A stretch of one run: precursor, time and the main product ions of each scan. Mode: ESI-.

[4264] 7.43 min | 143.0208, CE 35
Product m/z: 59.0135, 61.0178, 60.0168, 99.0060, 60.9928
Abund: 100.0, 43.1, 23.8, 4.7, 2.5

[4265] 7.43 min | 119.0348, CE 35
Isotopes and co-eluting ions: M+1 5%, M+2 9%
Product m/z: 59.0135
Abund: 100.0

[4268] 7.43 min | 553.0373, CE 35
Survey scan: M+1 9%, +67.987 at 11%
Product m/z: 141.0165, 246.9808, 328.9837, 59.0135, 223.0195, 142.0198, 143.0206, 410.9866, 305.0226, 263.0121, 345.0150, 307.0271, 225.0240, 127.0009, 306.0259, 224.0228
Abund: 100.0, 35.0, 27.9, 27.8, 13.1, 10.3, 10.1, 8.6, 8.3, 5.8, 5.2, 4.0, 3.3, 2.7, 2.6, 2.0

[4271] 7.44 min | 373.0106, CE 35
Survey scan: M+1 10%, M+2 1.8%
Product m/z: 127.0009, 141.0165, 59.0135, 209.0039
Abund: 100.0, 75.4, 50.8, 4.4

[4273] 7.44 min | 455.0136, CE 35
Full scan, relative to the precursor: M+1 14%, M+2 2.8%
Product m/z: 141.0165, 127.0008, 59.0135, 209.0039, 223.0196, 291.0069, 305.0226
Abund: 100.0, 97.4, 47.5, 12.6, 7.3, 6.5, 2.3

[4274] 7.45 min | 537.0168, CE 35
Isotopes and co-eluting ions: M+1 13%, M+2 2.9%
Product m/z: 141.0165, 127.0009, 59.0135, 291.0070, 209.0039, 223.0196, 305.0226, 373.0103
Abund: 100.0, 75.9, 29.3, 19.5, 15.7, 13.5, 10.0, 2.5

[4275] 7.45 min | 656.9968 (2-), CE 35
Product m/z: 246.9809, 328.9838, 410.9868, 141.0165, 352.9449, 434.9479, 492.9896, 59.0135, 270.9421, 516.9509, 598.9541, 680.9564
Abund: 100.0, 77.1, 68.7, 43.0, 16.5, 12.7, 8.6, 8.4, 5.6, 4.7, 4.0, 2.9

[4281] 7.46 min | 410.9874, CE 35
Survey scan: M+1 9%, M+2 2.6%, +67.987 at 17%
Product m/z: 246.9808, 141.0165, 59.0135, 328.9838, 164.9775, 182.9882
Abund: 100.0, 66.4, 41.8, 13.9, 4.0, 2.7

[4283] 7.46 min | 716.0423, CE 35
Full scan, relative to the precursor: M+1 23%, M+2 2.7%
Product m/z: 141.0165, 305.0226, 59.0135, 142.0198, 223.0196, 306.0261, 387.0258, 388.0290, 224.0230, 246.9808, 410.9869
Abund: 100.0, 27.3, 23.1, 18.2, 17.0, 13.7, 11.5, 8.3, 6.3, 2.5, 2.2

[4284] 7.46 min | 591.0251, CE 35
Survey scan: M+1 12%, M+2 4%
Product m/z: 141.0165, 59.0135, 223.0196, 246.9808, 345.0151, 305.0227, 328.9836, 263.0122, 387.0259
Abund: 100.0, 24.5, 13.9, 13.4, 11.4, 11.1, 10.6, 9.2, 2.3

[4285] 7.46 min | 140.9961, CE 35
Product m/z: 59.0136
Abund: 100.0

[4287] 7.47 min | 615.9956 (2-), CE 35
Product m/z: 141.0165, 352.9450, 434.9478, 270.9421, 59.0135, 516.9510, 598.9542, 680.9570, 246.9807, 762.9601, 328.9839, 435.9515, 353.9483, 410.9868, 142.0199, 223.0197, 517.9553, 599.9578, 844.9639, 681.9568, 763.9626, 305.0224
Abund: 100.0, 74.0, 62.1, 31.2, 30.7, 21.8, 18.2, 13.9, 11.4, 8.8, 7.6, 5.4, 4.6, 4.5, 4.2, 3.9, 2.9, 2.5, 2.5, 2.2, 2.2, 2.2

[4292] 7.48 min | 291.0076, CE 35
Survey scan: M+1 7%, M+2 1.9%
Product m/z: 59.0135, 127.0008, 141.0165
Abund: 100.0, 73.0, 34.9

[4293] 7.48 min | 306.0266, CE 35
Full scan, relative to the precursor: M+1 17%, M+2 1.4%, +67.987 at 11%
Product m/z: 59.0135, 141.0165, 142.0199, 60.0169
Abund: 100.0, 47.7, 26.0, 20.8

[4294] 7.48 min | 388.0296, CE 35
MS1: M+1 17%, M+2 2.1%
Product m/z: 141.0165, 59.0135, 142.0198, 60.0168, 223.0196, 143.0206, 224.0230
Abund: 100.0, 73.3, 34.7, 10.1, 3.1, 2.5, 2.3

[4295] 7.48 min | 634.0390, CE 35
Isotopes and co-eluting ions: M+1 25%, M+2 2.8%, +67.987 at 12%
Product m/z: 141.0165, 59.0135, 142.0198, 305.0227, 223.0196, 306.0261, 246.9808, 224.0230, 388.0291, 328.9837, 387.0258, 410.9868, 60.0169
Abund: 100.0, 25.2, 20.4, 18.2, 14.3, 11.3, 5.9, 5.2, 4.5, 4.2, 4.2, 2.3, 2.3

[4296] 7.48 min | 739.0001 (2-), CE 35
Product m/z: 246.9809, 328.9838, 410.9868, 141.0165, 492.9897, 574.9927, 352.9450, 434.9479, 59.0135, 516.9510, 598.9541, 270.9419
Abund: 100.0, 88.5, 73.1, 32.7, 24.4, 11.3, 9.7, 9.6, 5.7, 3.3, 3.2, 2.4

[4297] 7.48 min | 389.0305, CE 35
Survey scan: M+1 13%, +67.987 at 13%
Product m/z: 141.0165, 59.0135, 143.0206, 142.0198, 127.0009, 61.0178, 60.0168, 223.0198, 99.0060
Abund: 100.0, 79.0, 27.1, 18.0, 13.2, 8.6, 7.0, 2.8, 2.2

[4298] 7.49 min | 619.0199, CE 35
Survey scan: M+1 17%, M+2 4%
Product m/z: 141.0165, 127.0009, 59.0135, 291.0070, 305.0226, 223.0196, 209.0039, 373.0100, 387.0254
Abund: 100.0, 62.3, 27.8, 24.0, 17.6, 13.9, 12.4, 8.7, 4.0

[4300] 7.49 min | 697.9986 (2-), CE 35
Product m/z: 141.0165, 352.9449, 434.9478, 59.0135, 516.9509, 598.9548, 270.9421, 246.9808, 328.9839, 680.9573, 762.9591, 223.0197, 410.9870, 142.0199, 435.9514, 844.9622, 353.9480, 305.0225, 247.9842, 411.9906, 286.9733
Abund: 100.0, 51.2, 49.6, 26.0, 21.3, 16.3, 15.2, 10.3, 7.5, 7.3, 6.1, 5.7, 4.8, 4.3, 4.2, 4.1, 3.4, 2.9, 2.4, 2.2, 2.1

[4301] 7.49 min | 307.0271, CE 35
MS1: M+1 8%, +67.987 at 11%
Product m/z: 59.0135, 141.0165, 143.0206, 61.0177, 60.0168, 142.0198, 127.0008
Abund: 100.0, 41.7, 21.5, 18.8, 10.0, 9.8, 8.2

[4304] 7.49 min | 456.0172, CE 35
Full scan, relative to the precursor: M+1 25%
Product m/z: 127.0008, 141.0165, 59.0135, 142.0198, 128.0041, 209.0039, 60.0169, 223.0192, 291.0063, 210.0072, 292.0104, 224.0229, 232.9648, 127.9959, 314.9675
Abund: 100.0, 87.9, 50.4, 28.4, 19.2, 9.0, 6.8, 4.8, 4.5, 3.9, 3.8, 3.3, 2.6, 2.4, 2.3

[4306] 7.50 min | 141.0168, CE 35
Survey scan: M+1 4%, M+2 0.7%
Product m/z: 59.0135
Abund: 100.0

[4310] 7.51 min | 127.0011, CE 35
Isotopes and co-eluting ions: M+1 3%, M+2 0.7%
Product m/z: 59.0135
Abund: 100.0

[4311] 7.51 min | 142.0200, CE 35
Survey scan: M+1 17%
Product m/z: 59.0135, 60.0169
Abund: 100.0, 20.2

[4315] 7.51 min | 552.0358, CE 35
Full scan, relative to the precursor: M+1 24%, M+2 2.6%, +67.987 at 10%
Product m/z: 141.0165, 59.0135, 142.0198, 223.0196, 305.0226, 246.9808, 328.9836, 306.0260, 224.0229, 127.0008, 410.9865, 60.0168
Abund: 100.0, 26.5, 20.4, 13.4, 10.4, 10.4, 8.4, 7.8, 5.3, 3.8, 2.7, 2.3

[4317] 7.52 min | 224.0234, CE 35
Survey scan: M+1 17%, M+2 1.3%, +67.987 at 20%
Product m/z: 59.0135, 60.0169, 142.0198, 141.0165
Abund: 100.0, 32.7, 11.3, 10.7

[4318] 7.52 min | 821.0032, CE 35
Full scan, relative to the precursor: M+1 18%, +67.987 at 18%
Product m/z: 246.9808, 328.9838, 410.9868, 141.0165, 492.9898, 574.9930, 59.0135
Abund: 100.0, 70.3, 66.7, 30.5, 19.8, 11.7, 7.7

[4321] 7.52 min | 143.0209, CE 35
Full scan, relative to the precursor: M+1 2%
Product m/z: 59.0135, 61.0177, 60.0168, 99.0060, 60.9928
Abund: 100.0, 29.9, 17.3, 7.5, 3.0

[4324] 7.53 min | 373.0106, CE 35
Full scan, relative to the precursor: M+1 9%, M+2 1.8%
Product m/z: 127.0008, 141.0165, 59.0135, 209.0035, 223.0195
Abund: 100.0, 71.8, 52.3, 4.4, 2.2

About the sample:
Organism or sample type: Vibrio cholerae
Acquired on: Thermo Fusion Orbitrap
Run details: method: hilic neg; material: bacterial cells; strain: N16961 background; sample source: Bacterial origin; factor: mutanat
Dataset: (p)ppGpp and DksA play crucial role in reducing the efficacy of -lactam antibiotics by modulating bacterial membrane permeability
